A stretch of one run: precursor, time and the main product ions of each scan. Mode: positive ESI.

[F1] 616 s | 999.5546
[337.105, 100]
[338.109, 23]
[339.108, 3]
[685.442, 21]
[686.437, 6]

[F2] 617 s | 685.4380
[685.150, 1]
[685.438, 100]

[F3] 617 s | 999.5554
[226.949, 4]
[337.105, 100]
[338.109, 19]
[685.435, 17]
[686.443, 7]

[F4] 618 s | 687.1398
[685.437, 100]
[687.139, 93]

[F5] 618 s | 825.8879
[158.965, 15]
[164.140, 10]
[226.953, 20]
[265.969, 4]
[399.303, 6]
[685.438, 13]
[686.444, 15]
[687.163, 5]
[687.461, 5]
[802.201, 10]
[802.527, 6]
[802.888, 100]
[803.087, 4]
[803.145, 5]
[803.227, 95]
[803.563, 67]
[803.839, 7]
[803.887, 38]
[804.228, 17]
[804.556, 5]
[821.545, 6]
[821.640, 5]
[821.899, 7]
[822.237, 5]
[822.556, 13]
[822.875, 6]
[823.531, 12]
[823.687, 7]

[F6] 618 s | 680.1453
[81.032, 34]
[99.080, 19]
[158.963, 19]
[215.146, 24]
[226.952, 30]
[247.831, 54]
[248.164, 15]
[267.181, 25]
[302.215, 18]
[313.203, 20]
[337.107, 30]
[365.136, 100]
[366.136, 19]
[380.256, 26]
[383.143, 15]
[439.211, 16]
[467.809, 15]
[495.274, 50]
[496.263, 17]
[551.327, 20]
[607.381, 20]
[663.455, 53]
[664.468, 14]
[676.468, 14]
[677.109, 16]
[677.411, 68]
[677.475, 19]
[678.410, 45]

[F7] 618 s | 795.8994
[81.031, 14]
[117.088, 15]
[130.096, 16]
[130.160, 23]
[136.110, 100]
[137.117, 18]
[157.120, 14]
[158.964, 13]
[216.924, 23]
[226.950, 67]
[244.164, 31]
[247.839, 13]
[325.213, 26]
[364.238, 18]
[409.274, 17]
[409.767, 14]
[420.877, 18]
[447.289, 13]
[448.285, 16]
[467.805, 18]
[496.326, 21]
[525.849, 29]
[554.358, 13]
[554.873, 14]
[559.515, 14]
[583.396, 15]
[793.230, 22]
[793.499, 77]

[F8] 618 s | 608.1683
[135.003, 7]
[158.964, 10]
[181.062, 9]
[200.953, 19]
[204.919, 9]
[226.951, 18]
[243.180, 8]
[255.134, 10]
[267.179, 8]
[283.266, 8]
[284.883, 10]
[294.949, 7]
[327.222, 8]
[336.926, 25]
[337.110, 13]
[362.920, 7]
[389.264, 9]
[410.271, 7]
[468.937, 7]
[472.916, 7]
[474.327, 7]
[534.099, 8]
[544.871, 8]
[569.970, 9]
[604.761, 10]
[605.335, 8]
[605.386, 40]
[608.166, 100]

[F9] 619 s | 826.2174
[158.965, 9]
[161.111, 3]
[164.144, 5]
[166.099, 4]
[226.951, 11]
[362.926, 5]
[686.448, 5]
[687.443, 6]
[802.208, 9]
[802.436, 4]
[802.539, 5]
[802.799, 3]
[802.888, 77]
[803.225, 100]
[803.419, 5]
[803.558, 59]
[803.751, 3]
[803.894, 29]
[804.236, 17]
[804.582, 4]
[822.238, 7]
[822.574, 7]
[822.891, 7]
[823.236, 4]
[823.549, 6]
[823.686, 3]
[824.690, 3]

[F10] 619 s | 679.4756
[81.031, 38]
[137.106, 22]
[186.125, 40]
[200.952, 51]
[226.953, 80]
[233.172, 42]
[267.178, 29]
[286.858, 36]
[305.881, 31]
[306.202, 24]
[337.103, 100]
[338.106, 35]
[362.924, 27]
[365.133, 84]
[380.248, 22]
[389.251, 36]
[409.270, 37]
[436.300, 23]
[438.282, 41]
[495.260, 28]
[525.850, 28]
[551.313, 23]
[607.390, 33]
[632.418, 30]
[663.458, 27]
[664.462, 25]
[675.965, 31]
[677.403, 68]

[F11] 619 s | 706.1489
[90.980, 4]
[158.963, 18]
[226.951, 58]
[227.952, 5]
[362.925, 21]
[365.115, 3]
[365.142, 3]
[366.134, 5]
[430.914, 28]
[498.900, 5]
[566.888, 4]
[669.969, 5]
[671.466, 3]
[686.118, 9]
[686.454, 8]
[686.806, 79]
[687.140, 100]
[687.393, 3]
[687.478, 49]
[687.813, 16]
[688.140, 4]
[704.481, 9]
[706.154, 30]

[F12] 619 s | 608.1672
[164.921, 18]
[184.887, 6]
[200.956, 27]
[226.953, 22]
[227.953, 7]
[247.823, 8]
[302.189, 6]
[332.969, 6]
[334.977, 7]
[336.928, 22]
[337.111, 22]
[365.143, 6]
[404.902, 14]
[422.913, 7]
[469.005, 8]
[473.345, 9]
[541.024, 8]
[541.139, 6]
[598.380, 7]
[604.381, 8]
[605.392, 18]
[605.557, 6]
[606.428, 15]
[608.164, 100]

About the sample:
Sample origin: Homo sapiens
Mass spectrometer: maXis
Sample: material: feces
Data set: Danone fermentation study
Repository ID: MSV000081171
